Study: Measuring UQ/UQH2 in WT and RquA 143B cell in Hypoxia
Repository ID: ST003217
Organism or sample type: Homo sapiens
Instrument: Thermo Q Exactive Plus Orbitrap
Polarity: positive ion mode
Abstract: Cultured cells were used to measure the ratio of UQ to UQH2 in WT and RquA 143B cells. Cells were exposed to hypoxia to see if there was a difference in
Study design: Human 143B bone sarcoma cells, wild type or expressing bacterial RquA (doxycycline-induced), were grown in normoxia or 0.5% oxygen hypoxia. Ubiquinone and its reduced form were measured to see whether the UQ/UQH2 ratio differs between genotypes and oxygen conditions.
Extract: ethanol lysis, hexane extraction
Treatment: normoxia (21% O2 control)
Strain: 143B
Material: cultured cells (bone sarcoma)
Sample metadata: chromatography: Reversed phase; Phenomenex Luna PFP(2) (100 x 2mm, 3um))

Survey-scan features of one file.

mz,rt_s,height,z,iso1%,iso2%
734.570,153,4.6e6,1,45,12
720.590,153,3.2e6,1,45,-
790.637,153,4.4e5,-,-,-
750.645,153,1.8e5,-,-,-
697.525,153,2.0e5,-,-,-
675.544,157,3.2e6,1,41,-
862.627,157,1.1e6,-,-,-
776.562,157,5.7e5,-,-,-
844.620,157,2.0e5,-,-,-
776.539,158,6.1e5,-,-,-
863.630,158,5.7e5,-,-,-
817.688,159,2.5e5,-,-,-
722.598,161,2.5e5,-,-,-
632.635,161,3.6e5,1,42,15
630.621,161,3.0e5,1,48,-
790.624,163,3.4e5,-,-,-
801.656,165,2.3e5,-,-,-
806.571,165,9.0e5,-,-,-
817.686,165,2.6e5,-,-,-
752.559,165,1.7e6,1,49,-
663.453,166,3.8e5,1,44,-
790.622,167,3.0e5,-,-,-
790.638,168,3.4e5,-,-,-
723.531,169,2.4e5,-,-,-
817.688,169,2.2e5,-,-,-
698.556,171,2.1e5,1,47,15
701.559,171,3.2e6,-,-,-
702.561,174,1.6e6,-,-,-
817.683,175,2.5e5,-,-,-
817.689,178,2.3e5,-,-,-
817.681,179,2.3e5,-,-,-
677.554,180,3.4e5,-,-,-
817.678,183,2.4e5,-,-,-
817.687,188,2.5e5,-,-,-
776.650,188,2.2e5,-,-,-
722.602,188,2.5e5,-,-,-
614.624,188,4.0e5,-,-,-
612.610,188,2.8e5,-,-,-
817.674,188,2.3e5,-,-,-
689.559,189,1.7e6,-,-,-
691.564,189,2.0e5,-,-,-
817.683,190,2.4e5,-,-,-
690.562,191,7.8e5,-,-,-
832.585,198,5.3e5,1,56,-
817.691,198,2.4e5,-,-,-
801.651,199,1.7e5,-,-,-
776.644,200,2.0e5,-,-,-
801.663,200,1.8e5,-,-,-
750.568,201,2.5e5,-,-,-
801.652,204,1.8e5,-,-,-
708.546,204,5.3e5,-,-,-
605.546,205,2.1e5,-,-,-
817.678,206,2.3e5,-,-,-
776.576,207,5.5e5,-,-,-
817.674,210,2.4e5,-,-,-
817.678,211,2.4e5,-,-,-
776.566,212,8.8e5,-,-,-
817.667,213,2.5e5,-,-,-
777.574,213,4.5e5,-,-,-
722.576,220,2.5e5,-,-,-
703.381,223,2.5e5,-,-,-
726.560,223,6.5e5,-,-,-
704.475,223,1.9e5,-,-,-
723.547,224,1.8e5,1,37,-
704.476,225,1.9e5,-,-,-
703.478,225,5.3e5,-,-,-
700.573,226,2.2e6,1,52,-
725.555,226,1.3e6,-,-,-
682.562,226,8.6e5,1,43,13
722.560,226,3.9e5,-,-,-
630.620,226,2.7e5,1,42,-
728.524,229,2.9e5,-,-,-
722.584,229,2.5e5,-,-,-
817.670,230,2.7e5,-,-,-
703.778,231,2.4e5,-,-,-
650.474,231,2.8e5,-,-,-
782.569,231,2.1e6,1,52,-
703.830,231,2.5e5,1,40,-
703.321,232,2.5e5,1,45,-
703.778,233,2.3e5,1,36,-
703.575,233,3.3e7,1,45,-
728.554,233,2.0e5,-,-,-
634.478,235,2.3e5,-,-,-
703.478,235,5.7e5,-,-,-
688.492,235,3.2e5,-,-,-
791.617,235,2.1e5,-,-,-
703.779,236,2.1e5,-,-,-
791.622,236,2.1e5,-,-,-
722.601,236,2.8e5,-,-,-
750.550,237,4.6e5,-,-,-
751.562,237,2.5e5,-,-,-
760.585,237,1.3e7,1,47,26
746.605,237,6.2e6,1,47,-
732.553,237,5.3e6,1,45,-
786.600,237,4.8e6,-,-,-
705.582,237,4.3e6,-,-,-
706.536,237,4.2e6,1,43,-
774.634,237,4.1e6,-,-,-
748.619,237,2.7e6,1,37,-
772.621,237,2.6e6,1,49,-
